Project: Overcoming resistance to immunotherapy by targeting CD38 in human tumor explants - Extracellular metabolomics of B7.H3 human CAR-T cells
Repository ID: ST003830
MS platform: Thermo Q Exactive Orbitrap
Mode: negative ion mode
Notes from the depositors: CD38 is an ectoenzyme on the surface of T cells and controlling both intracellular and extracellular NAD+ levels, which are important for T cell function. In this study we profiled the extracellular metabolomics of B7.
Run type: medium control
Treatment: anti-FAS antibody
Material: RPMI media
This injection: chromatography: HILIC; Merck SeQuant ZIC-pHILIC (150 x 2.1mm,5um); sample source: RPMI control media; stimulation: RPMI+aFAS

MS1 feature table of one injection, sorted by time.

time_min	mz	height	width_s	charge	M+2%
8.53	163.019	1.7e6	9	-	-
8.53	199.805	1.5e6	10	-	-
8.53	313.023	1.2e6	9	-	-
8.53	233.047	8.6e5	7	-	-
8.53	343.033	6.5e5	9	-	-
8.53	132.868	6.4e5	18	-	-
8.53	332.043	5.4e5	13	-	-
8.53	266.930	5.3e5	9	-	-
8.53	304.048	5.0e5	9	-	-
8.53	317.109	4.2e5	11	-	-
8.53	163.080	3.8e5	9	-	-
8.55	369.013	1.3e6	8	-	-
8.55	161.026	7.2e5	10	-	-
8.55	189.021	7.1e5	13	-	-
8.55	191.036	5.6e5	8	-	-
8.55	222.980	5.5e5	8	-	-
8.55	331.088	4.9e5	9	-	-
8.55	136.891	4.1e5	13	-	-
8.55	160.991	3.8e5	11	-	-
8.55	101.005	3.3e5	7	-	-
8.55	164.984	2.1e5	7	-	-
8.57	220.983	1.4e6	13	-	-
8.57	203.037	1.2e6	7	-	-
8.57	247.026	1.1e6	6	-	-
8.57	247.063	7.7e5	7	-	-
8.57	292.072	5.8e5	10	-	-
8.57	76.763	4.5e5	7	-	-
8.57	276.040	4.3e5	11	-	-
8.57	127.020	3.8e5	9	-	-
8.57	134.865	3.7e5	15	-	-
8.57	322.046	3.3e5	9	-	-
8.57	165.051	3.1e5	8	-	-
8.57	202.035	2.9e5	11	-	-
8.59	293.068	2.5e6	10	-	-
8.59	189.040	2.5e6	10	-	-
8.59	363.037	2.4e6	6	-	-
8.59	266.998	1.9e6	15	-	-
8.59	315.093	1.5e6	7	-	-
8.59	290.056	1.3e6	8	-	-
8.59	477.069	1.2e6	6	-	-
8.59	449.074	1.1e6	7	-	-
8.59	305.032	1.0e6	20	-	-
8.59	218.051	8.4e5	17	-	-
8.59	386.090	7.6e5	5	-	-
8.59	497.112	7.2e5	5	-	-
8.59	414.084	7.1e5	6	-	-
8.59	185.009	7.0e5	13	-	-
8.59	325.058	6.9e5	8	-	-
8.59	231.031	6.2e5	5	-	-
8.59	362.041	5.6e5	5	-	-
8.59	333.027	5.3e5	8	-	-
8.59	187.042	4.6e5	12	-	-
8.59	266.001	4.0e5	14	-	-
8.59	275.021	2.8e5	10	-	-
8.59	83.025	2.3e5	12	-	-
8.61	369.120	1.9e6	6	-	-
8.61	495.096	1.4e6	5	-	-
8.61	447.062	1.3e6	6	-	-
8.61	511.128	1.1e6	5	-	-
8.61	305.051	1.0e6	7	-	-
8.61	531.137	8.6e5	5	-	-
8.61	419.066	6.7e5	6	-	-
8.61	138.875	5.6e5	5	-	-
8.61	307.083	5.0e5	8	-	-
8.61	368.125	5.0e5	6	-	-
8.61	97.029	3.5e5	10	-	-
8.61	162.969	3.4e5	13	-	-
8.63	280.103	2.2e6	9	-	-
8.63	262.056	1.5e6	7	-	-
8.63	275.053	1.4e6	17	-	-
8.63	245.043	1.2e6	16	-	-
8.63	539.123	1.1e6	5	-	-
8.63	449.029	7.0e5	5	-	-
8.63	447.031	6.4e5	7	-	-
8.63	455.047	5.6e5	5	-	-
8.63	275.041	4.5e5	7	-	-
8.63	331.067	3.9e5	10	-	-
8.63	102.028	3.9e5	18	-	-
8.63	317.032	3.7e5	13	-	-
8.65	282.033	1.3e6	11	-	-
8.65	507.055	1.0e6	7	-	-
8.65	361.007	1.0e6	7	-	-
8.65	145.061	7.1e5	8	-	-
8.65	245.077	5.7e5	6	-	-
8.65	506.058	5.4e5	9	-	-
8.67	318.010	2.1e6	10	-	-
8.67	228.064	1.2e6	15	-	-
8.67	471.078	1.0e6	11	-	-
8.67	309.046	8.3e5	12	-	-
8.67	166.009	7.0e5	7	-	-
8.67	246.057	6.7e5	34	-	-
8.67	404.084	3.8e5	8	-	-
8.67	156.030	3.5e5	12	-	-
8.67	200.020	2.7e5	6	-	-
8.67	110.899	2.2e5	7	-	-
8.69	128.892	2.0e6	13	-	-
8.69	279.072	8.8e5	33	-	-
8.69	132.886	8.1e5	13	-	-
8.69	405.079	5.6e5	21	-	-
8.69	203.103	5.5e5	8	-	-
